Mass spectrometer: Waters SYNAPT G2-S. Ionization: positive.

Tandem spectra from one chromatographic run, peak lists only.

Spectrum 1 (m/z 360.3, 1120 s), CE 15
(91.1 96), (148.9 69), (174.1 66), (191.0 54), (202.0 120), (256.1 60), (261.1 69), (268.3 1000), (269.3 241), (269.3 78), (279.1 102), (282.9 57), (322.2 66), (331.0 84), (350.6 126), (353.6 165), (360.3 629), (360.4 917)

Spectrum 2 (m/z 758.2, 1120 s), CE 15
(147.1 329), (207.0 189), (221.1 183), (267.0 175), (281.0 1000), (282.0 193), (283.0 121), (327.0 141), (328.0 63), (341.0 392), (342.0 173), (356.1 63), (415.0 333), (429.1 139), (503.1 75), (504.1 78), (758.2 102), (758.2 83)

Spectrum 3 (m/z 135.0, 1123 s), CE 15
(54.2 911), (55.0 467), (68.2 633), (71.4 533), (72.5 489), (72.6 611), (79.7 600), (83.6 611), (85.3 600), (94.9 1000), (99.8 656), (104.7 500), (105.0 489), (119.4 567), (119.8 478), (121.3 478), (124.9 478), (128.9 522)

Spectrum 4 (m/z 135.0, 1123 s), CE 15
(74.1 900), (90.1 767), (100.5 1000), (105.6 733), (113.5 933)

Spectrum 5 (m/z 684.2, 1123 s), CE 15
(73.0 142), (87.9 116), (115.9 122), (147.1 170), (207.0 385), (221.1 358), (267.0 379), (281.0 219), (325.0 155), (341.0 1000), (342.0 272), (343.0 221), (355.1 382), (356.1 215), (429.1 320), (429.1 187), (431.1 163), (684.2 444)

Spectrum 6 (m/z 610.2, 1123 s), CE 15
(147.1 142), (207.0 81), (221.1 310), (222.1 181), (265.0 74), (267.0 413), (268.0 90), (269.0 141), (281.0 375), (282.0 75), (355.1 1000), (356.1 294), (357.1 146), (401.0 95), (402.0 94), (403.0 83), (418.7 70), (601.8 73)

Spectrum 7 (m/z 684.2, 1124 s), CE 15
(73.0 142), (147.1 239), (207.0 108), (221.1 135), (221.1 135), (267.0 228), (282.0 101), (341.0 1000), (342.0 273), (343.0 152), (355.1 217), (356.1 129), (401.0 125), (429.1 328), (429.1 122), (430.1 243), (431.1 177), (684.2 168)

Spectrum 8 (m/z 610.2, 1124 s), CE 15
(73.0 67), (147.1 410), (221.1 487), (222.1 69), (223.1 67), (265.0 69), (267.0 656), (268.0 104), (269.0 91), (281.0 245), (282.0 75), (327.0 123), (355.1 1000), (356.1 157), (357.0 108), (401.0 116), (403.0 113), (610.2 116)

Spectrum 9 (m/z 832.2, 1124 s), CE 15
(73.0 136), (207.0 153), (207.0 183), (221.1 611), (267.0 170), (281.0 586), (282.0 161), (283.0 173), (283.0 177), (327.0 171), (341.0 260), (342.0 191), (355.1 1000), (356.1 270), (357.1 135), (503.1 160), (683.0 181), (832.2 143)

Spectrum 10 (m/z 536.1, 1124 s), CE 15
(138.7 90), (147.1 180), (221.1 115), (246.4 115), (249.0 99), (251.0 102), (265.0 102), (281.0 1000), (282.0 567), (283.0 96), (327.0 381), (331.5 94), (341.0 115), (342.0 109), (429.0 131), (446.4 82), (492.3 100), (505.1 172)

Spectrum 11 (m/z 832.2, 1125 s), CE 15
(147.1 214), (207.0 243), (221.1 775), (267.0 152), (281.0 453), (282.0 75), (322.0 76), (327.0 68), (341.0 64), (355.1 1000), (356.1 311), (357.1 228), (401.0 111), (415.0 94), (475.0 63), (485.1 60), (826.0 62), (832.2 230)

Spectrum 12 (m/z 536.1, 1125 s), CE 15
(73.0 151), (147.1 769), (207.0 214), (260.4 292), (265.0 273), (266.0 279), (281.0 589), (281.0 1000), (281.1 163), (282.0 723), (283.0 502), (327.0 294), (328.0 187), (335.1 148), (341.0 189), (353.6 145), (415.0 158), (416.0 299)

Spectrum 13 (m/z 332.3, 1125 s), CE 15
(91.1 124), (104.9 42), (123.0 96), (138.9 86), (159.0 73), (165.0 45), (173.0 37), (201.0 46), (219.0 73), (240.3 556), (241.3 50), (241.3 109), (242.8 41), (261.1 114), (317.4 41), (328.7 46), (332.3 34), (332.3 1000)

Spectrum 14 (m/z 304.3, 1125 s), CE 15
(91.1 60), (92.1 64), (148.3 68), (170.7 246), (184.7 68), (201.0 61), (212.2 258), (213.2 123), (213.2 82), (214.2 76), (222.0 265), (222.1 106), (224.5 360), (251.7 76), (255.0 57), (282.1 140), (285.1 68), (304.3 1000)

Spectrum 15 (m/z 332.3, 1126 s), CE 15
(91.1 356), (123.0 42), (130.0 62), (138.9 97), (147.0 26), (163.0 29), (165.0 23), (201.0 22), (219.0 108), (240.3 629), (240.9 35), (241.3 55), (241.3 68), (242.3 33), (261.1 75), (272.1 22), (332.3 1000), (332.3 32)

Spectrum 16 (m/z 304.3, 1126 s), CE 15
(88.6 89), (91.1 291), (110.2 195), (117.0 161), (136.6 89), (138.9 440), (212.2 1000), (219.1 161), (269.0 208), (273.0 89), (277.1 107), (304.3 888), (304.3 113)

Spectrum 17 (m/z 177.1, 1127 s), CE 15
(67.0 604), (70.6 422), (72.5 401), (83.3 1000), (92.1 542), (94.2 408), (94.6 422), (117.2 591), (122.0 338), (129.0 443), (129.4 570), (129.8 500), (143.7 338), (145.1 816), (154.7 345), (156.3 676), (157.7 429), (165.3 345)

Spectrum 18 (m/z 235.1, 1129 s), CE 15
(53.2 604), (53.4 713), (53.7 1000), (67.7 822), (69.2 701), (69.6 749), (75.1 810), (79.7 665), (91.9 629), (108.9 759), (117.9 955), (146.2 859), (147.9 629), (178.6 725), (184.5 979), (196.7 629), (199.3 713), (221.8 629)

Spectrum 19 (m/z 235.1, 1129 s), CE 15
(59.1 821), (79.0 740), (82.1 411), (82.5 632), (87.7 821), (90.9 513), (139.0 1000), (153.1 359), (159.0 539), (165.0 385), (191.1 744), (196.0 539), (201.0 873), (212.9 436)

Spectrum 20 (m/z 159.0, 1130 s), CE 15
(58.4 364), (58.8 1000), (61.6 438), (63.8 554), (64.1 447), (68.4 364), (69.6 405), (87.0 479), (88.4 518), (96.0 587), (107.6 438), (115.0 405), (116.6 355), (117.2 372), (117.9 347), (120.7 579), (121.7 339), (129.4 331)

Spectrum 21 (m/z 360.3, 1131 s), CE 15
(71.1 71), (91.1 145), (104.8 101), (161.0 69), (224.0 61), (232.5 54), (268.3 208), (268.3 554), (268.8 58), (269.3 71), (277.0 51), (300.1 57), (307.2 96), (308.6 54), (329.7 47), (332.6 49), (345.3 64), (360.3 1000)

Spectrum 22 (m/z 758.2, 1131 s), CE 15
(71.3 156), (147.1 156), (207.0 155), (221.1 136), (267.0 149), (281.0 1000), (282.0 187), (283.0 183), (327.0 173), (341.0 347), (341.0 131), (342.0 140), (355.1 169), (415.0 200), (429.1 133), (503.1 179), (505.1 135), (758.2 242)

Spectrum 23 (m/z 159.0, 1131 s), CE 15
(87.0 526), (101.0 562), (103.0 1000), (131.6 487)

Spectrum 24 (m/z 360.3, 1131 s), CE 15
(91.1 277), (138.1 25), (173.1 89), (191.0 30), (208.2 25), (226.8 45), (261.1 27), (268.3 652), (268.9 32), (269.3 108), (270.3 57), (279.1 30), (281.6 34), (284.5 31), (313.1 39), (342.1 42), (344.2 30), (360.4 1000)

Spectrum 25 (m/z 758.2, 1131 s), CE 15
(147.1 98), (147.1 71), (207.0 213), (221.1 311), (267.0 100), (281.0 1000), (282.0 220), (283.0 203), (327.0 142), (341.0 313), (343.0 75), (355.1 183), (356.1 104), (415.0 123), (429.1 96), (430.1 65), (503.1 167), (758.2 85)

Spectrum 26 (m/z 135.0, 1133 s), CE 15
(50.7 440), (51.2 440), (55.9 414), (64.9 405), (69.1 569), (75.2 518), (76.2 759), (77.8 561), (82.6 543), (88.9 405), (90.1 448), (91.8 423), (92.4 483), (96.7 405), (108.6 423), (117.7 1000), (119.4 405), (126.7 465)

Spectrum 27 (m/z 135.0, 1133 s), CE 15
(61.8 1000), (63.0 560), (74.1 640), (83.8 560)

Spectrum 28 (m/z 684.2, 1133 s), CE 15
(147.1 354), (207.0 412), (221.1 584), (267.0 588), (281.0 482), (325.0 223), (329.0 132), (341.0 614), (341.0 1000), (342.0 585), (343.0 460), (355.1 478), (356.1 165), (357.1 127), (429.1 738), (430.1 306), (431.1 188), (684.2 325)

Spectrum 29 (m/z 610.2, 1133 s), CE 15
(147.1 92), (205.1 87), (221.1 717), (265.0 85), (267.0 895), (268.0 214), (281.0 372), (327.0 118), (355.1 1000), (356.1 385), (356.1 105), (357.1 200), (358.1 97), (401.0 367), (415.0 95), (540.6 138), (590.1 89), (610.2 81)

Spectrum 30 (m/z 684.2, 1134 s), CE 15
(73.0 104), (147.1 166), (207.0 378), (221.1 393), (267.0 337), (268.0 89), (281.0 291), (282.0 74), (341.0 1000), (342.0 351), (343.0 179), (355.1 362), (356.1 191), (401.0 148), (429.1 379), (430.1 141), (431.1 108), (684.2 139)

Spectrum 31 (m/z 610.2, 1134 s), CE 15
(73.0 138), (147.1 216), (221.1 461), (222.1 131), (267.0 651), (268.0 138), (269.0 106), (281.0 265), (282.0 105), (283.0 71), (355.1 1000), (356.1 602), (357.1 138), (358.1 107), (401.0 219), (402.0 74), (489.0 82), (610.2 262)

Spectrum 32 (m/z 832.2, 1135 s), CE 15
(73.0 148), (147.1 278), (207.0 131), (221.1 495), (267.0 355), (281.0 602), (282.0 229), (341.0 366), (355.1 1000), (356.1 460), (357.1 153), (415.0 247), (429.1 130), (456.8 127), (530.4 156), (541.9 125), (832.2 254), (832.2 347)

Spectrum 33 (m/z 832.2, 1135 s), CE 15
(147.1 79), (207.0 75), (207.0 65), (221.1 219), (223.1 58), (267.0 397), (281.0 103), (281.0 631), (282.0 129), (341.0 142), (355.1 1000), (356.1 250), (401.0 58), (415.0 55), (417.0 75), (717.5 134), (732.5 55), (832.2 184)

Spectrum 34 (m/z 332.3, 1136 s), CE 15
(90.0 55), (91.1 195), (102.7 53), (123.0 85), (138.9 178), (141.0 59), (157.0 72), (159.0 54), (165.0 135), (201.0 60), (219.0 76), (240.3 921), (241.3 54), (241.3 118), (242.9 54), (261.1 115), (273.3 59), (332.3 1000)

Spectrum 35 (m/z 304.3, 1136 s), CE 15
(86.9 169), (91.1 385), (100.3 110), (130.8 89), (132.4 211), (138.9 283), (141.7 72), (148.4 102), (157.0 165), (186.2 84), (191.6 199), (201.2 93), (205.0 144), (212.2 537), (213.2 114), (255.1 106), (281.0 110), (304.3 1000)

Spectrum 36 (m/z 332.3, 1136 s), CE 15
(91.1 359), (92.1 32), (138.9 107), (157.0 45), (165.0 24), (201.0 26), (219.0 56), (221.0 21), (240.3 661), (241.3 32), (241.3 45), (251.0 35), (261.1 35), (261.9 29), (317.1 36), (332.3 1000)

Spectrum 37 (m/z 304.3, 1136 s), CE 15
(91.1 588), (121.9 52), (135.0 52), (166.9 52), (177.1 48), (193.4 107), (203.7 83), (212.2 89), (212.2 695), (233.6 52), (304.3 230), (304.3 1000)

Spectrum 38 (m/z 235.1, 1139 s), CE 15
(58.2 303), (72.8 411), (75.4 508), (75.8 368), (87.8 287), (91.4 330), (92.9 319), (117.9 287), (134.5 378), (143.2 411), (148.5 308), (149.3 270), (197.5 276), (216.5 413), (216.7 324), (219.4 1000), (224.0 335), (225.0 297)

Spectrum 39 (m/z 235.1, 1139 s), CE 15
(61.7 547), (69.5 234), (100.1 422), (107.5 547), (124.1 562), (138.9 250), (143.5 703), (145.8 234), (152.1 766), (161.2 328), (177.0 264), (187.7 375), (189.4 234), (219.0 1000), (226.1 422), (227.9 562), (235.1 688)

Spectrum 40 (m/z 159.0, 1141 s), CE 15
(53.7 447), (57.9 420), (61.7 482), (70.4 447), (71.5 804), (72.1 1000), (75.6 420), (94.3 706), (104.1 616), (106.9 706), (108.7 625), (121.1 464), (128.7 438), (139.3 669), (139.8 714), (146.4 544), (149.0 786), (154.3 607)

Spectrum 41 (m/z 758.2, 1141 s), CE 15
(73.0 135), (147.1 288), (207.0 234), (218.3 76), (221.1 261), (267.0 88), (281.0 1000), (282.0 349), (283.0 245), (341.0 525), (342.0 103), (343.0 93), (355.1 81), (356.1 104), (405.7 86), (415.0 105), (429.1 124), (758.2 227)

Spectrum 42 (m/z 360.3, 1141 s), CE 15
(54.7 62), (91.1 295), (92.1 114), (164.9 40), (212.8 41), (213.1 58), (215.9 37), (261.2 39), (266.7 37), (268.3 162), (268.3 235), (269.3 165), (276.7 31), (279.1 43), (301.2 39), (312.9 105), (360.3 1000), (360.7 31)

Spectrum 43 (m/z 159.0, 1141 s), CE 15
(58.3 345), (63.0 345), (91.0 410), (118.0 345), (121.0 381), (127.0 308), (133.0 436), (159.0 1000), (159.0 491)

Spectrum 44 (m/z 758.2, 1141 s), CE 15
(147.1 153), (173.6 134), (207.0 103), (221.1 337), (267.0 106), (281.0 1000), (282.0 313), (283.0 269), (326.9 81), (327.0 143), (341.0 545), (355.1 102), (357.1 91), (415.0 139), (429.1 125), (503.1 220), (505.1 131), (758.2 171)

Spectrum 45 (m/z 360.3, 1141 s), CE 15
(91.1 110), (92.1 22), (105.0 25), (195.9 45), (239.0 32), (258.8 68), (268.3 111), (268.3 337), (269.3 39), (325.2 33), (325.7 20), (326.2 32), (328.7 27), (329.0 20), (360.3 25), (360.3 1000), (360.7 32), (360.7 23)

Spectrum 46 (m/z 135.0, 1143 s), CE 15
(53.0 1000), (58.5 518), (60.1 471), (67.9 577), (69.0 553), (70.0 600), (75.3 635), (80.8 986), (83.0 529), (89.2 506), (97.0 624), (97.3 741), (107.1 494), (120.2 624), (123.0 494), (125.0 506), (125.7 694), (125.9 871)

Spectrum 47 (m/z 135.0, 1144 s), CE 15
(63.0 451), (93.3 1000), (109.7 899)

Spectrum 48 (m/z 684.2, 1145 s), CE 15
(73.0 124), (147.1 347), (148.1 147), (207.0 520), (221.1 670), (222.1 139), (267.0 455), (282.0 159), (325.0 196), (326.0 132), (341.0 1000), (342.0 337), (343.0 169), (355.1 538), (357.1 133), (429.1 734), (430.1 173), (684.2 353)

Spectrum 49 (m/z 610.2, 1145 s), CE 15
(73.0 273), (207.0 124), (221.1 323), (222.1 96), (223.1 153), (265.0 94), (267.0 670), (268.0 276), (281.0 519), (282.0 144), (327.0 142), (355.1 1000), (356.1 164), (356.1 160), (357.1 265), (358.1 125), (401.0 177), (610.2 318)

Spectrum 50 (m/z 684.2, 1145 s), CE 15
(147.1 285), (207.0 326), (221.1 384), (267.0 218), (268.0 80), (281.0 177), (341.0 1000), (342.0 109), (342.0 170), (343.0 211), (355.1 587), (356.1 164), (401.0 99), (429.1 404), (430.1 164), (431.1 154), (684.2 93), (684.2 139)

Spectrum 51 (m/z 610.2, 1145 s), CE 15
(73.0 152), (147.1 118), (221.1 315), (251.0 80), (265.0 174), (265.0 103), (267.0 613), (268.0 112), (269.0 108), (281.0 688), (355.1 1000), (356.1 292), (356.1 109), (357.1 255), (401.0 186), (402.0 77), (403.0 83), (610.1 125)

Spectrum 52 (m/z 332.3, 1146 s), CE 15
(80.3 27), (91.1 198), (112.8 30), (123.0 35), (137.3 48), (138.9 99), (147.6 35), (157.0 39), (203.0 28), (219.0 66), (236.8 28), (240.3 461), (241.3 125), (261.1 44), (289.8 35), (306.6 33), (313.2 26), (332.3 1000)

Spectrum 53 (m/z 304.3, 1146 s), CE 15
(73.8 218), (91.1 297), (91.1 621), (92.2 299), (136.1 471), (138.9 253), (140.0 218), (140.9 1000), (157.0 310), (212.2 724), (212.4 230), (236.3 253), (247.4 241), (258.5 414), (268.3 471), (281.8 506), (304.1 391), (304.3 829)

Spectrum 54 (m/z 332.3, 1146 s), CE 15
(79.0 24), (79.1 21), (88.3 27), (91.1 261), (117.0 34), (123.0 34), (138.9 34), (157.0 40), (163.0 21), (165.0 45), (181.0 20), (201.0 41), (240.3 255), (240.3 136), (241.3 124), (261.0 48), (261.1 34), (332.3 1000)

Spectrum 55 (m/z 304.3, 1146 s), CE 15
(91.1 550), (131.0 129), (138.9 300), (162.1 107), (165.0 186), (179.0 107), (179.4 229), (212.2 622), (244.1 200), (246.4 336), (249.6 100), (250.0 114), (267.6 271), (292.3 107), (304.3 1000)

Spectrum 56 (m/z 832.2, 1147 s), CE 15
(147.1 129), (221.1 497), (267.0 402), (269.0 124), (281.0 662), (282.0 287), (283.0 119), (341.0 313), (342.0 124), (355.1 1000), (356.1 120), (356.1 236), (357.1 135), (415.0 108), (421.7 112), (528.6 118), (585.4 122), (832.2 371)

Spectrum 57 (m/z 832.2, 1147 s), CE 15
(147.1 157), (207.0 145), (221.1 350), (222.1 128), (267.0 269), (267.0 115), (281.0 523), (282.0 105), (325.0 98), (327.0 107), (341.0 406), (342.0 104), (355.1 1000), (356.1 397), (357.1 103), (407.8 119), (415.0 104), (832.2 351)

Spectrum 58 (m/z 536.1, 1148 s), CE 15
(126.3 157), (139.8 97), (144.9 105), (147.1 151), (149.7 141), (190.2 99), (221.1 92), (256.7 91), (265.0 114), (281.0 1000), (282.0 117), (328.9 111), (356.1 92), (362.1 103), (378.1 204), (388.8 159), (403.0 113), (435.6 100)

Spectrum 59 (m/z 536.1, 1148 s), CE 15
(51.2 179), (147.1 322), (207.0 140), (226.2 113), (265.0 240), (281.0 1000), (282.0 396), (285.0 77), (300.9 94), (302.4 90), (327.0 223), (340.5 86), (341.0 119), (358.6 102), (392.5 73), (415.0 268), (503.1 98), (534.2 87)

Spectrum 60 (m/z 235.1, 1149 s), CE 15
(51.0 272), (59.7 364), (61.3 364), (69.1 315), (72.3 277), (86.2 353), (86.4 266), (100.2 272), (100.2 321), (108.4 451), (123.6 315), (138.9 435), (173.0 315), (174.5 272), (179.6 326), (191.4 304), (195.9 1000), (232.1 288)
